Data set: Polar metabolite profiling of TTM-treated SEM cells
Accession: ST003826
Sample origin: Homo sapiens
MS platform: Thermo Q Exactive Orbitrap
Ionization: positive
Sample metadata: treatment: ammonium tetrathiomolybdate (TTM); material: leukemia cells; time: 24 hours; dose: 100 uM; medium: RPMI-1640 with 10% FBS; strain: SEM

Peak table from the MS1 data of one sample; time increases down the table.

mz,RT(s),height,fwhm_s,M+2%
221.066,482,6.1e5,16,-
343.115,482,5.3e5,78,-
168.043,482,4.3e5,13,-
360.093,482,3.9e5,33,-
403.136,482,3.4e5,36,-
349.020,482,3.2e5,5,-
138.032,482,3.1e5,14,-
434.131,482,3.0e5,29,-
249.081,482,2.9e5,8,-
168.139,482,2.7e5,95,-
210.098,482,2.5e5,22,-
281.077,482,2.4e5,13,-
259.101,482,1.8e5,14,-
235.093,483,8.0e5,24,-
306.083,483,3.8e5,59,-
347.118,483,3.3e5,28,-
144.139,483,2.5e5,103,-
112.095,483,2.3e5,107,-
445.147,483,2.2e5,8,-
203.080,484,7.7e5,15,-
348.130,484,7.0e5,33,-
175.072,484,6.5e5,11,-
127.051,484,6.3e5,17,-
248.113,484,5.9e5,71,-
185.049,484,5.5e5,8,-
346.094,484,5.1e5,20,-
167.053,484,4.8e5,15,-
140.054,484,4.7e5,15,-
269.040,484,4.5e5,13,-
363.050,484,4.5e5,13,-
239.103,484,4.5e5,47,-
404.120,484,4.2e5,37,-
218.103,484,4.1e5,33,-
200.104,484,4.0e5,39,-
164.056,484,4.0e5,11,-
401.120,484,3.6e5,14,-
287.096,484,3.5e5,23,-
325.104,484,3.2e5,26,-
327.119,484,2.8e5,54,-
349.125,484,2.4e5,25,-
197.056,484,2.2e5,14,-
130.068,484,2.0e5,11,-
344.100,485,8.2e5,11,-
305.099,485,6.7e5,17,-
180.087,485,5.8e5,18,-
290.270,485,3.4e5,64,-
173.022,485,3.3e5,10,-
128.035,485,3.1e5,34,-
188.056,485,2.7e5,66,-
267.098,485,2.1e5,5,-
301.104,486,8.4e5,37,-
359.109,486,6.3e5,20,-
193.083,486,5.3e5,15,-
366.141,486,3.9e5,54,-
356.099,486,3.7e5,34,-
406.135,486,3.5e5,29,-
390.104,486,3.3e5,33,-
300.109,486,3.3e5,31,-
119.034,486,3.1e5,7,-
118.050,486,3.1e5,18,-
230.103,486,3.0e5,33,-
279.119,486,2.9e5,31,-
325.009,486,2.9e5,9,-
103.059,486,2.3e5,7,-
364.125,487,8.5e5,62,-
275.088,487,8.2e5,26,-
256.046,487,7.8e5,37,-
216.051,487,7.2e5,26,-
398.073,487,7.1e5,9,-
300.072,487,6.5e5,26,-
284.077,487,6.3e5,30,-
268.083,487,6.2e5,22,-
218.066,487,6.2e5,14,-
319.114,487,5.8e5,29,-
344.065,487,5.2e5,13,-
296.098,487,5.1e5,18,-
313.104,487,5.1e5,24,-
138.055,487,5.0e5,81,-
315.119,487,5.0e5,38,-
336.130,487,4.8e5,44,-
188.092,487,4.8e5,47,-
181.062,487,4.7e5,15,-
124.040,487,4.5e5,29,-
422.131,487,4.4e5,25,-
376.125,487,4.2e5,57,-
206.066,487,4.1e5,13,-
127.039,487,4.1e5,15,-
233.066,487,3.8e5,17,-
299.124,487,3.5e5,28,-
386.109,487,3.5e5,23,-
388.125,487,3.5e5,28,-
330.119,487,3.3e5,46,-
279.091,487,3.2e5,8,-
307.114,487,3.1e5,40,-
227.056,487,3.0e5,13,-
361.125,487,3.0e5,38,-
270.062,487,3.0e5,28,-
414.104,487,2.9e5,30,-
432.115,487,2.9e5,16,-
166.061,487,2.9e5,8,-
